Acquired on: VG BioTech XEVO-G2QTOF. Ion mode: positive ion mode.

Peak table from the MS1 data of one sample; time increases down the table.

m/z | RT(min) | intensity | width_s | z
317.016 | 1.39 | 3.4e2 | 1 | -
291.063 | 1.39 | 3.3e2 | 1 | -
226.069 | 1.39 | 3.1e2 | 1 | -
150.059 | 1.40 | 4.6e2 | 1 | -
230.987 | 1.40 | 3.3e2 | 2 | -
158.960 | 1.40 | 6.7e2 | 5 | -
130.967 | 1.40 | 3.5e2 | 2 | -
233.983 | 1.40 | 3.4e2 | 1 | -
347.147 | 1.40 | 3.2e2 | 1 | -
111.007 | 1.40 | 5.1e2 | 1 | -
262.084 | 1.40 | 4.4e2 | 1 | -
335.940 | 1.41 | 3.9e2 | 2 | -
233.980 | 1.41 | 3.6e2 | 1 | -
265.112 | 1.42 | 3.0e2 | 1 | -
130.049 | 1.42 | 5.2e2 | 2 | -
202.953 | 1.42 | 4.7e2 | 1 | -
102.054 | 1.42 | 3.1e2 | 3 | -
323.970 | 1.42 | 3.0e2 | 1 | -
265.106 | 1.43 | 3.0e2 | 1 | -
265.109 | 1.43 | 4.9e2 | 2 | -
247.100 | 1.43 | 4.2e2 | 2 | -
427.016 | 1.44 | 3.0e2 | 2 | -
382.014 | 1.44 | 3.1e2 | 1 | -
303.065 | 1.44 | 3.8e2 | 3 | -
309.163 | 1.44 | 4.3e2 | 2 | -
317.017 | 1.44 | 3.5e2 | 2 | -
347.143 | 1.45 | 6.7e2 | 1 | -
382.024 | 1.45 | 3.2e2 | 1 | -
323.972 | 1.45 | 3.0e2 | 1 | -
102.055 | 1.45 | 4.2e2 | 2 | -
233.981 | 1.45 | 5.4e2 | 0 | -
335.934 | 1.45 | 4.1e2 | 1 | -
310.081 | 1.46 | 3.1e2 | 1 | -
309.088 | 1.46 | 6.8e2 | 1 | -
437.967 | 1.46 | 4.4e2 | 1 | -
347.146 | 1.46 | 6.1e2 | 4 | 1
382.020 | 1.46 | 3.8e2 | 1 | -
291.948 | 1.47 | 2.9e2 | 1 | -
263.957 | 1.47 | 5.6e2 | 1 | -
230.991 | 1.48 | 4.9e2 | 1 | -
335.938 | 1.48 | 5.2e2 | 2 | -
201.952 | 1.48 | 3.5e2 | 1 | -
175.021 | 1.48 | 3.3e2 | 1 | -
179.043 | 1.48 | 3.8e2 | 1 | -
347.138 | 1.48 | 3.6e2 | 1 | -
263.950 | 1.48 | 4.7e2 | 1 | -
437.982 | 1.49 | 3.5e2 | 1 | -
393.978 | 1.49 | 5.1e2 | 1 | -
347.146 | 1.49 | 3.6e2 | 1 | -
230.988 | 1.49 | 4.7e2 | 2 | -
147.028 | 1.50 | 6.2e2 | 3 | -
437.969 | 1.50 | 4.9e2 | 5 | -
175.024 | 1.50 | 5.0e2 | 1 | -
201.955 | 1.50 | 3.3e2 | 0 | -
263.960 | 1.51 | 5.5e2 | 3 | -
291.950 | 1.51 | 3.7e2 | 1 | -
141.958 | 1.52 | 7.4e2 | 5 | -
264.108 | 1.52 | 5.9e2 | 3 | -
335.942 | 1.52 | 7.2e2 | 3 | -
302.063 | 1.52 | 4.5e2 | 2 | -
148.063 | 1.52 | 3.1e2 | 2 | -
147.031 | 1.53 | 4.9e2 | 2 | -
291.950 | 1.53 | 2.8e2 | 1 | -
147.026 | 1.54 | 3.9e2 | 1 | -
263.956 | 1.54 | 7.4e2 | 1 | -
128.951 | 1.54 | 4.3e2 | 2 | -
143.957 | 1.54 | 3.0e2 | 1 | -
130.963 | 1.55 | 4.6e2 | 0 | -
130.045 | 1.55 | 3.8e2 | 1 | -
84.046 | 1.55 | 4.0e2 | 3 | -
230.989 | 1.55 | 3.2e2 | 3 | -
201.957 | 1.55 | 2.8e2 | 1 | -
335.936 | 1.56 | 4.7e2 | 1 | -
393.982 | 1.56 | 2.8e2 | 3 | -
190.066 | 1.56 | 3.0e2 | 1 | -
84.043 | 1.56 | 5.4e2 | 1 | -
263.957 | 1.56 | 4.0e2 | 3 | -
264.109 | 1.57 | 3.9e2 | 1 | -
160.108 | 1.60 | 3.4e2 | 2 | -
190.070 | 1.60 | 3.8e2 | 3 | -
113.963 | 1.60 | 3.5e2 | 3 | -
123.055 | 1.60 | 3.0e2 | 3 | -
148.060 | 1.61 | 3.4e2 | 5 | -
157.013 | 1.61 | 4.5e2 | 2 | -
335.942 | 1.62 | 3.5e2 | 2 | -
263.956 | 1.62 | 2.8e2 | 1 | -
202.952 | 1.64 | 7.0e2 | 4 | -
308.092 | 1.64 | 7.2e2 | 1 | -
143.959 | 1.66 | 2.9e2 | 1 | -
308.087 | 1.66 | 4.2e2 | 1 | -
148.059 | 1.67 | 3.4e2 | 0 | -
182.081 | 1.67 | 3.3e2 | 3 | -
157.012 | 1.68 | 3.2e2 | 1 | -
148.060 | 1.69 | 3.8e2 | 2 | -
139.006 | 1.70 | 3.1e2 | 1 | -
130.966 | 1.70 | 7.0e2 | 7 | -
143.124 | 1.70 | 4.2e2 | 1 | -
116.071 | 1.70 | 3.3e2 | 3 | -
182.078 | 1.70 | 4.0e2 | 1 | -
139.003 | 1.71 | 3.6e2 | 2 | -
190.072 | 1.72 | 4.4e2 | 2 | -
116.069 | 1.73 | 3.9e2 | 1 | -
308.095 | 1.74 | 5.9e2 | 2 | -
148.059 | 1.74 | 4.6e2 | 1 | -
116.070 | 1.74 | 5.6e2 | 4 | -
113.963 | 1.75 | 3.3e2 | 7 | -
213.978 | 1.75 | 3.0e2 | 1 | -
217.951 | 1.76 | 3.3e2 | 1 | -
277.074 | 1.76 | 3.0e2 | 1 | -
228.128 | 1.76 | 4.2e2 | 1 | -
289.971 | 1.76 | 2.8e2 | 2 | -
228.122 | 1.76 | 4.4e2 | 2 | -
202.953 | 1.77 | 4.2e2 | 1 | -
308.088 | 1.77 | 6.8e2 | 1 | -
136.075 | 1.77 | 4.6e2 | 3 | -
139.001 | 1.77 | 3.3e2 | 2 | -
245.981 | 1.78 | 2.9e2 | 1 | -
221.091 | 1.78 | 4.7e2 | 1 | -
261.941 | 1.78 | 3.0e2 | 1 | -
230.987 | 1.78 | 2.8e2 | 1 | -
307.585 | 1.79 | 3.5e2 | 1 | 1
129.017 | 1.80 | 3.0e2 | 2 | -
221.088 | 1.80 | 3.3e2 | 1 | -
133.104 | 1.81 | 3.6e2 | 2 | -
98.060 | 1.81 | 3.3e2 | 3 | -
130.050 | 1.82 | 3.2e2 | 4 | -
128.951 | 1.82 | 6.2e2 | 4 | -
141.959 | 1.86 | 6.1e2 | 3 | -
130.964 | 1.87 | 5.7e2 | 2 | -
141.955 | 1.87 | 4.6e2 | 1 | -
269.109 | 1.87 | 4.3e2 | 1 | -
202.951 | 1.88 | 6.7e2 | 7 | -
133.105 | 1.88 | 6.3e2 | 3 | -
307.081 | 1.89 | 5.2e2 | 1 | -
141.956 | 1.90 | 5.0e2 | 1 | -
98.060 | 1.90 | 3.4e2 | 2 | -
163.036 | 1.90 | 4.6e2 | 1 | -
116.069 | 1.90 | 2.9e2 | 3 | -
130.967 | 1.91 | 6.0e2 | 3 | -
182.984 | 1.91 | 3.2e2 | 1 | -
284.094 | 1.91 | 3.5e2 | 1 | -
116.074 | 1.91 | 3.1e2 | 1 | -
308.092 | 1.92 | 3.6e2 | 2 | -
169.977 | 1.92 | 3.6e2 | 2 | -
141.958 | 1.93 | 5.9e2 | 6 | -
411.058 | 1.93 | 3.3e2 | 1 | -
313.086 | 1.93 | 3.0e2 | 1 | -
308.095 | 1.94 | 3.0e2 | 2 | -
313.096 | 1.95 | 3.0e2 | 1 | -
426.025 | 1.95 | 4.0e2 | 1 | -
138.055 | 1.95 | 3.8e2 | 2 | -
307.084 | 1.95 | 3.7e2 | 1 | -
308.081 | 1.96 | 3.2e2 | 1 | -
204.985 | 1.96 | 3.0e2 | 2 | -
165.051 | 1.96 | 3.4e2 | 1 | -
325.139 | 1.97 | 5.6e2 | 1 | -
188.091 | 1.97 | 3.1e2 | 1 | -
111.020 | 1.97 | 3.0e2 | 1 | -
204.987 | 1.97 | 2.9e2 | 1 | -
116.053 | 1.97 | 5.2e2 | 1 | -
202.948 | 1.97 | 5.2e2 | 1 | -
426.019 | 1.97 | 3.8e2 | 1 | -
356.109 | 1.97 | 3.1e2 | 1 | -
308.090 | 1.98 | 4.2e2 | 4 | -
467.054 | 1.98 | 2.9e2 | 2 | -
180.090 | 1.99 | 4.0e2 | 2 | -
313.093 | 1.99 | 3.8e2 | 1 | -
165.053 | 1.99 | 2.9e2 | 1 | -
307.082 | 1.99 | 3.0e2 | 1 | -
426.024 | 1.99 | 5.8e2 | 2 | -
164.042 | 2.00 | 7.0e2 | 3 | -
203.084 | 2.00 | 4.4e2 | 1 | 1
313.093 | 2.00 | 3.7e2 | 2 | -
221.092 | 2.01 | 6.0e2 | 1 | -
202.948 | 2.01 | 3.8e2 | 1 | -
313.087 | 2.01 | 4.0e2 | 3 | -
110.019 | 2.01 | 2.8e2 | 1 | -
203.081 | 2.01 | 5.9e2 | 3 | 1
353.082 | 2.01 | 4.5e2 | 1 | -
467.051 | 2.01 | 4.3e2 | 4 | -
337.089 | 2.02 | 4.0e2 | 2 | -
305.064 | 2.02 | 3.9e2 | 0 | -
157.050 | 2.02 | 3.2e2 | 3 | -
426.030 | 2.02 | 4.3e2 | 2 | -
165.053 | 2.03 | 3.4e2 | 1 | -
426.021 | 2.03 | 5.4e2 | 1 | -
353.089 | 2.03 | 5.0e2 | 3 | -
129.053 | 2.03 | 3.5e2 | 1 | -
186.956 | 2.03 | 3.8e2 | 1 | -
411.061 | 2.04 | 3.8e2 | 2 | -
305.059 | 2.05 | 3.3e2 | 1 | -
148.060 | 2.05 | 2.9e2 | 2 | -
168.102 | 2.05 | 6.0e2 | 1 | -
305.063 | 2.05 | 4.4e2 | 1 | -
168.099 | 2.05 | 2.8e2 | 1 | -
303.083 | 2.06 | 4.5e2 | 1 | -
356.104 | 2.06 | 3.1e2 | 1 | -
193.071 | 2.06 | 5.6e2 | 2 | -
163.033 | 2.07 | 3.7e2 | 1 | -
355.099 | 2.08 | 6.5e2 | 1 | -
182.984 | 2.08 | 2.9e2 | 1 | -
271.081 | 2.09 | 3.4e2 | 1 | -
166.074 | 2.09 | 3.1e2 | 1 | -
128.950 | 2.09 | 6.0e2 | 14 | -
202.951 | 2.09 | 7.1e2 | 6 | -
209.044 | 2.11 | 3.0e2 | 2 | -
272.075 | 2.12 | 2.8e2 | 2 | -
182.983 | 2.12 | 3.6e2 | 1 | -
171.993 | 2.12 | 3.3e2 | 3 | -
111.020 | 2.13 | 3.6e2 | 1 | -
127.572 | 2.14 | 3.5e2 | 1 | -
169.974 | 2.14 | 4.5e2 | 1 | -
202.951 | 2.14 | 6.3e2 | 4 | -
163.040 | 2.14 | 3.1e2 | 2 | -
169.977 | 2.15 | 3.3e2 | 7 | -
111.017 | 2.15 | 3.3e2 | 1 | -
141.957 | 2.15 | 5.2e2 | 3 | -
182.987 | 2.15 | 2.9e2 | 1 | -
150.072 | 2.16 | 3.5e2 | 1 | -
110.020 | 2.16 | 3.4e2 | 1 | -
158.001 | 2.16 | 2.9e2 | 1 | -
186.956 | 2.17 | 3.1e2 | 1 | -
163.037 | 2.17 | 2.8e2 | 1 | -
355.110 | 2.18 | 3.1e2 | 1 | -
355.091 | 2.18 | 4.5e2 | 1 | -
128.947 | 2.18 | 4.9e2 | 1 | -
129.055 | 2.18 | 2.8e2 | 1 | -
271.078 | 2.19 | 3.7e2 | 1 | -
182.986 | 2.19 | 3.8e2 | 1 | -
186.958 | 2.20 | 3.5e2 | 2 | -
202.947 | 2.20 | 4.2e2 | 1 | -
147.065 | 2.20 | 3.3e2 | 1 | -
169.979 | 2.21 | 3.6e2 | 2 | -
163.039 | 2.21 | 3.0e2 | 2 | -
247.136 | 2.21 | 2.9e2 | 1 | -
169.975 | 2.21 | 3.8e2 | 2 | -
129.052 | 2.21 | 2.8e2 | 1 | -
157.051 | 2.21 | 3.6e2 | 1 | -
247.128 | 2.22 | 4.3e2 | 1 | -
182.986 | 2.22 | 3.4e2 | 1 | -
111.019 | 2.22 | 3.4e2 | 4 | -
355.098 | 2.22 | 5.2e2 | 1 | -
368.105 | 2.22 | 3.0e2 | 1 | -
141.958 | 2.22 | 4.5e2 | 1 | -
163.037 | 2.22 | 3.8e2 | 1 | -
169.973 | 2.23 | 3.8e2 | 1 | -
202.951 | 2.23 | 6.3e2 | 2 | -
138.054 | 2.23 | 3.0e2 | 1 | -
186.956 | 2.24 | 4.1e2 | 2 | -
169.975 | 2.24 | 3.4e2 | 1 | -
141.955 | 2.24 | 3.2e2 | 1 | -
171.992 | 2.25 | 3.0e2 | 2 | -
110.019 | 2.27 | 2.8e2 | 1 | -
107.049 | 2.27 | 2.8e2 | 1 | -
169.977 | 2.27 | 4.5e2 | 3 | -
141.958 | 2.27 | 4.7e2 | 1 | -
103.053 | 2.28 | 6.0e2 | 3 | -
190.086 | 2.28 | 3.1e2 | 3 | -
121.064 | 2.28 | 2.9e2 | 1 | -
103.056 | 2.29 | 3.6e2 | 1 | -
158.075 | 2.29 | 2.8e2 | 1 | -
110.020 | 2.30 | 3.4e2 | 2 | -
135.067 | 2.30 | 5.7e2 | 2 | -
141.958 | 2.31 | 4.2e2 | 4 | -
169.973 | 2.31 | 4.5e2 | 1 | -
135.070 | 2.31 | 3.4e2 | 1 | -
130.966 | 2.32 | 7.0e2 | 4 | -
197.081 | 2.32 | 5.0e2 | 4 | -
197.072 | 2.33 | 3.0e2 | 1 | -
251.142 | 2.34 | 3.4e2 | 2 | -
202.951 | 2.35 | 6.1e2 | 4 | -
186.956 | 2.35 | 4.6e2 | 2 | -
113.964 | 2.36 | 3.0e2 | 1 | -
130.966 | 2.36 | 7.3e2 | 4 | -
182.987 | 2.37 | 3.2e2 | 1 | -
169.976 | 2.37 | 4.5e2 | 1 | -
251.142 | 2.37 | 3.1e2 | 1 | 1
169.979 | 2.39 | 4.6e2 | 2 | -
169.049 | 2.39 | 3.8e2 | 3 | -
186.958 | 2.41 | 3.0e2 | 2 | -
158.004 | 2.41 | 3.0e2 | 1 | -
202.950 | 2.42 | 4.8e2 | 6 | -
186.953 | 2.42 | 3.3e2 | 2 | -
169.978 | 2.42 | 4.4e2 | 1 | -
182.984 | 2.42 | 3.5e2 | 1 | -
110.020 | 2.42 | 3.9e2 | 1 | -
157.133 | 2.42 | 2.8e2 | 2 | -
128.948 | 2.43 | 4.3e2 | 1 | -
299.135 | 2.43 | 3.0e2 | 0 | -
515.113 | 2.43 | 5.6e2 | 1 | -
273.063 | 2.44 | 4.1e2 | 1 | -
186.957 | 2.44 | 4.0e2 | 1 | -
158.081 | 2.44 | 3.5e2 | 1 | -
481.210 | 2.44 | 3.1e2 | 1 | -
710.205 | 2.45 | 3.3e2 | 2 | -
382.066 | 2.45 | 2.8e2 | 1 | -
692.182 | 2.45 | 5.5e2 | 2 | -
762.114 | 2.45 | 3.4e2 | 1 | -
500.127 | 2.45 | 3.0e2 | 1 | -
141.957 | 2.46 | 3.7e2 | 2 | -
708.183 | 2.46 | 2.8e2 | 1 | -
356.104 | 2.46 | 4.6e2 | 3 | -
481.217 | 2.46 | 3.7e2 | 1 | -
296.145 | 2.46 | 3.6e2 | 2 | -
726.230 | 2.46 | 2.9e2 | 1 | -
139.037 | 2.47 | 3.7e2 | 3 | -
393.058 | 2.47 | 3.3e2 | 0 | -
193.074 | 2.47 | 3.1e2 | 1 | -
500.133 | 2.47 | 4.0e2 | 1 | -
693.183 | 2.47 | 2.8e2 | 1 | -
179.034 | 2.47 | 5.0e2 | 3 | -
499.141 | 2.47 | 4.2e2 | 1 | -
166.087 | 2.48 | 3.4e2 | 1 | -
382.062 | 2.48 | 3.2e2 | 2 | -
747.151 | 2.48 | 6.4e2 | 3 | -
689.174 | 2.48 | 5.6e2 | 3 | -
273.056 | 2.48 | 4.4e2 | 1 | -
321.146 | 2.48 | 2.8e2 | 2 | -
396.131 | 2.48 | 5.3e2 | 1 | -
393.063 | 2.48 | 3.1e2 | 1 | -
382.057 | 2.48 | 2.9e2 | 1 | -
692.191 | 2.48 | 7.2e2 | 2 | -
327.106 | 2.48 | 6.0e2 | 2 | -
393.054 | 2.48 | 3.6e2 | 3 | -
273.066 | 2.49 | 6.4e2 | 1 | -
706.183 | 2.49 | 5.1e2 | 1 | -
151.038 | 2.49 | 3.5e2 | 3 | -
193.070 | 2.49 | 4.7e2 | 1 | -
708.183 | 2.49 | 3.7e2 | 1 | -
706.168 | 2.49 | 3.6e2 | 2 | -
763.120 | 2.49 | 3.1e2 | 2 | -
281.100 | 2.49 | 2.8e2 | 1 | -
500.117 | 2.49 | 2.8e2 | 2 | -
135.044 | 2.49 | 5.0e2 | 3 | -
128.950 | 2.49 | 4.8e2 | 4 | -
710.189 | 2.49 | 4.0e2 | 2 | -
157.048 | 2.49 | 3.9e2 | 2 | -
396.126 | 2.49 | 3.9e2 | 2 | -
692.185 | 2.49 | 5.1e2 | 1 | -
374.077 | 2.49 | 3.1e2 | 1 | -
353.085 | 2.50 | 4.3e2 | 4 | -
692.168 | 2.50 | 3.9e2 | 1 | -
747.173 | 2.50 | 3.0e2 | 1 | -
175.059 | 2.50 | 3.6e2 | 1 | -
327.110 | 2.50 | 5.8e2 | 1 | -
181.050 | 2.50 | 4.8e2 | 4 | -
164.041 | 2.50 | 3.9e2 | 3 | -
747.138 | 2.50 | 3.7e2 | 1 | 1
449.041 | 2.50 | 2.8e2 | 0 | -
356.107 | 2.50 | 3.8e2 | 1 | -
391.045 | 2.50 | 3.4e2 | 1 | -
726.225 | 2.50 | 3.2e2 | 1 | 1
235.144 | 2.51 | 3.9e2 | 1 | -
706.159 | 2.51 | 3.0e2 | 1 | -
706.173 | 2.51 | 3.6e2 | 2 | -
705.157 | 2.51 | 7.1e2 | 1 | -
273.066 | 2.51 | 3.3e2 | 1 | -
710.190 | 2.51 | 2.8e2 | 1 | -
691.208 | 2.52 | 4.0e2 | 1 | -
169.977 | 2.52 | 4.5e2 | 5 | -
128.947 | 2.52 | 3.7e2 | 1 | -
339.153 | 2.53 | 2.8e2 | 1 | -
515.127 | 2.54 | 6.4e2 | 1 | -
128.950 | 2.54 | 5.8e2 | 4 | -
707.169 | 2.54 | 2.8e2 | 1 | -
163.034 | 2.54 | 4.8e2 | 1 | -
171.993 | 2.55 | 3.6e2 | 3 | -
202.953 | 2.55 | 3.3e2 | 1 | -
691.184 | 2.55 | 4.0e2 | 1 | -
186.956 | 2.55 | 3.5e2 | 2 | -
335.114 | 2.55 | 2.9e2 | 1 | -
141.958 | 2.56 | 3.7e2 | 4 | -
105.072 | 2.56 | 2.9e2 | 1 | -
130.966 | 2.57 | 6.7e2 | 9 | -
202.947 | 2.57 | 3.9e2 | 1 | -
111.020 | 2.57 | 4.1e2 | 1 | -
335.107 | 2.57 | 3.2e2 | 3 | -
105.068 | 2.57 | 3.0e2 | 2 | -
186.959 | 2.57 | 3.3e2 | 1 | -
355.099 | 2.58 | 3.8e2 | 1 | -
342.212 | 2.58 | 3.4e2 | 3 | -
128.953 | 2.59 | 4.7e2 | 1 | -
182.984 | 2.59 | 3.3e2 | 1 | -
141.956 | 2.60 | 3.1e2 | 1 | -
375.105 | 2.60 | 3.0e2 | 4 | -
171.992 | 2.61 | 3.0e2 | 2 | -
110.019 | 2.61 | 5.1e2 | 3 | -
709.195 | 2.61 | 4.7e2 | 4 | -
447.122 | 2.63 | 3.3e2 | 2 | -
128.953 | 2.63 | 2.9e2 | 1 | -
186.956 | 2.63 | 4.0e2 | 4 | -
709.212 | 2.63 | 3.0e2 | 2 | -
515.111 | 2.63 | 2.9e2 | 1 | -
391.037 | 2.64 | 5.3e2 | 1 | -
499.126 | 2.64 | 3.4e2 | 2 | -
391.052 | 2.64 | 7.3e2 | 1 | -
394.065 | 2.64 | 5.0e2 | 1 | -
193.070 | 2.65 | 6.6e2 | 1 | -
449.044 | 2.65 | 6.7e2 | 1 | -
409.018 | 2.65 | 3.6e2 | 2 | -
